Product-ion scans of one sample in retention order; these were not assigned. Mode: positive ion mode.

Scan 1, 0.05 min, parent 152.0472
mz <- c(58.0655, 59.0734, 70.9420, 84.9377, 84.9597, 88.9523, 97.0090, 100.0241, 102.9478, 105.0031, 107.9597, 111.9684, 113.9634, 120.9586, 125.9641, 128.0193, 129.0202, 129.9789, 130.0161, 132.9585, 146.0299, 152.0471)
intensity <- c(18, 30, 8, 5, 5, 4, 2, 4, 10, 4, 4, 22, 2, 4, 7, 12, 2, 9, 2, 2, 2, 100)

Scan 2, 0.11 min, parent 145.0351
mz <- c(84.9598, 97.0076, 102.9702, 120.9808, 121.9661, 122.0192)
intensity <- c(100, 5, 21, 9, 16, 65)

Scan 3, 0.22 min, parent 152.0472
mz <- c(59.0734, 68.9824, 82.0138, 86.9927, 100.0243, 101.0250, 102.0219, 105.0033, 106.0040, 107.0008, 110.0086, 118.0348, 119.0359, 123.0138, 128.0192, 129.0202, 130.0166, 146.0298, 147.0309, 152.0472)
intensity <- c(4, 8, 12, 15, 56, 13, 11, 27, 6, 5, 12, 18, 5, 5, 100, 26, 18, 17, 5, 13)

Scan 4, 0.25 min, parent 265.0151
mz <- c(122.0712, 144.0477, 190.9886, 200.9728, 218.9836, 219.9847, 241.9993)
intensity <- c(23, 6, 9, 13, 100, 13, 6)

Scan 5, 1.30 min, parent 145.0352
mz <- c(84.9597, 97.0075, 102.9702, 120.9807, 121.9661, 122.0192)
intensity <- c(100, 6, 23, 9, 10, 87)

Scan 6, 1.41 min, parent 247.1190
mz <- c(85.0284, 124.0868, 175.0740, 224.9265, 247.1187)
intensity <- c(5, 10, 9, 38, 100)

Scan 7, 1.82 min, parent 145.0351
mz <- c(84.9598, 97.0076, 102.9702, 120.9808, 121.9661, 122.0192)
intensity <- c(100, 6, 22, 9, 12, 91)

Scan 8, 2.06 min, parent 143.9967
mz <- c(56.9652, 70.0128, 79.0180, 84.9597, 88.0231, 102.9702, 120.0236, 120.9807, 121.9661, 122.0192)
intensity <- c(5, 5, 29, 100, 16, 21, 7, 8, 5, 25)

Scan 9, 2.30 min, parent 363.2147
mz <- c(57.0704, 149.0236, 201.1580, 363.2144)
intensity <- c(27, 12, 6, 100)

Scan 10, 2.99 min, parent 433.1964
mz <- c(63.0310, 70.0652, 140.0684, 199.1552, 216.1031, 216.8838, 228.1019, 244.0960, 262.1068, 290.1017, 292.1162, 308.1123)
intensity <- c(4, 5, 7, 6, 7, 5, 5, 9, 7, 25, 13, 100)

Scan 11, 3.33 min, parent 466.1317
mz <- c(236.0591, 254.0694, 308.1118, 309.1158, 343.1320, 361.1433, 362.1487, 379.1537, 443.1156)
intensity <- c(23, 45, 15, 6, 37, 100, 11, 32, 6)

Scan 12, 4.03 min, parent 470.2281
mz <- c(180.1018, 345.1444, 346.1472, 470.2291)
intensity <- c(5, 100, 12, 5)

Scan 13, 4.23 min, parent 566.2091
mz <- c(409.2040, 427.2152, 428.2189, 445.2256, 446.2292, 463.2364, 525.1826, 526.1825, 543.1931, 544.1967)
intensity <- c(12, 74, 13, 100, 16, 5, 63, 8, 49, 10)

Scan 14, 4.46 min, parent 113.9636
mz <- c(62.0241, 71.0294, 72.9374, 80.0345, 90.9476, 91.0010, 96.0808, 113.9638)
intensity <- c(5, 100, 30, 20, 14, 6, 6, 5)

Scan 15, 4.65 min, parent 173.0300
mz <- c(87.0441, 99.0031, 122.0192, 130.0393, 130.9662, 132.0035, 148.9769, 149.9400, 150.0142)
intensity <- c(17, 10, 57, 6, 4, 20, 7, 6, 100)

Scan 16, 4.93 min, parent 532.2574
mz <- c(445.2260, 463.2366, 464.2378, 481.2471, 482.2500)
intensity <- c(28, 100, 14, 39, 7)

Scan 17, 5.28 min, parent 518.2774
mz <- c(395.2267, 413.2363, 431.2464, 432.2510, 449.2573, 450.2628, 467.2678, 477.2535, 495.2624, 501.3522, 518.2849)
intensity <- c(13, 55, 100, 12, 74, 11, 90, 14, 35, 10, 5)

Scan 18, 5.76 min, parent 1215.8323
mz <- c(216.1797, 413.2367, 429.2315, 430.2342, 431.2459, 435.2493, 447.2413, 448.2443, 449.2570, 467.2684, 1005.0972)
intensity <- c(5, 11, 22, 9, 53, 25, 31, 20, 100, 19, 6)

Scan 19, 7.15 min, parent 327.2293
mz <- c(50.9827, 81.0701, 83.0855, 89.0601, 95.0160, 95.0856, 98.9842, 248.7515, 263.8717, 310.3106, 327.2282)
intensity <- c(7, 9, 10, 6, 15, 13, 7, 7, 8, 10, 100)

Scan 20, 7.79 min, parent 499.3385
mz <- c(64.9775, 80.9477, 89.0598, 90.9765, 127.9224, 151.9514, 158.9642, 215.0976, 226.9522, 405.4235, 499.3384)
intensity <- c(1, 2, 2, 12, 1, 1, 10, 2, 7, 2, 100)

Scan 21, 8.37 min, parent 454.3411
mz <- c(75.0312, 80.9479, 90.9764, 93.9128, 107.9670, 147.9392, 164.8113, 172.0496, 213.0896, 305.2805, 446.3233, 454.3416)
intensity <- c(1, 2, 2, 1, 1, 1, 1, 14, 2, 9, 2, 100)

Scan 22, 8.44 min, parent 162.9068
mz <- c(83.9484, 90.9765, 105.0334, 116.0698, 148.0616, 159.9194)
intensity <- c(16, 17, 100, 23, 17, 19)

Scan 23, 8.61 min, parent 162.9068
mz <- c(57.0704, 90.9767, 105.0334)
intensity <- c(13, 34, 100)

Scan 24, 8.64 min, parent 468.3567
mz <- c(52.9263, 80.9479, 89.0599, 184.8887, 186.0655, 187.9632, 276.8305, 305.2823, 468.3572)
intensity <- c(2, 4, 5, 12, 5, 2, 2, 5, 100)

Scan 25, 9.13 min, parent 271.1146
mz <- c(54.0430, 90.9767, 110.9368, 112.0341, 135.0030, 162.9975, 184.8891, 185.8887, 225.1082, 271.1148)
intensity <- c(3, 6, 3, 3, 23, 6, 61, 7, 3, 100)

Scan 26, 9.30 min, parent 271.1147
mz <- c(56.9664, 63.9513, 71.0864, 72.9268, 88.8618, 90.9766, 107.9186, 135.0026, 148.0868, 162.9983, 184.8889, 185.8887, 225.1097, 230.1393, 250.1297, 267.1193, 271.1150)
intensity <- c(3, 2, 2, 2, 2, 4, 2, 20, 4, 10, 36, 4, 3, 6, 3, 3, 100)

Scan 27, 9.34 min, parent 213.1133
mz <- c(60.0448, 88.0759, 129.0476, 130.0860, 145.0430, 195.1315, 213.1132)
intensity <- c(2, 4, 4, 4, 4, 3, 100)

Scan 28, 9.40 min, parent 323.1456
mz <- c(71.0475, 87.0440, 91.9058, 102.0812, 186.8865, 251.1248, 323.1462)
intensity <- c(3, 4, 3, 3, 4, 12, 100)

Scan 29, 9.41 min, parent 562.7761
mz <- c(90.9766, 158.9643, 191.0359, 226.9513, 316.8044, 421.2741, 474.2497)
intensity <- c(100, 41, 5, 21, 4, 5, 5)

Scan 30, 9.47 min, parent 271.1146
mz <- c(96.9688, 111.0188, 135.0026, 162.9975, 184.8886, 271.1153)
intensity <- c(4, 4, 31, 15, 34, 100)

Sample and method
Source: Mus musculus
MS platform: Q Exactive
Preparation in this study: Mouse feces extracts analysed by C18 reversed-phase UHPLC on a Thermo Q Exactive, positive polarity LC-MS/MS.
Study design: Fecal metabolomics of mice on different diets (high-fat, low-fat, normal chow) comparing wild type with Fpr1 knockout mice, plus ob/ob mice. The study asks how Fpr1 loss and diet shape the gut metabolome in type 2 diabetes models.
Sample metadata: medium: high-fat diet; material: feces; genotype: wild type
Data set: SEED - Fpr1
MassIVE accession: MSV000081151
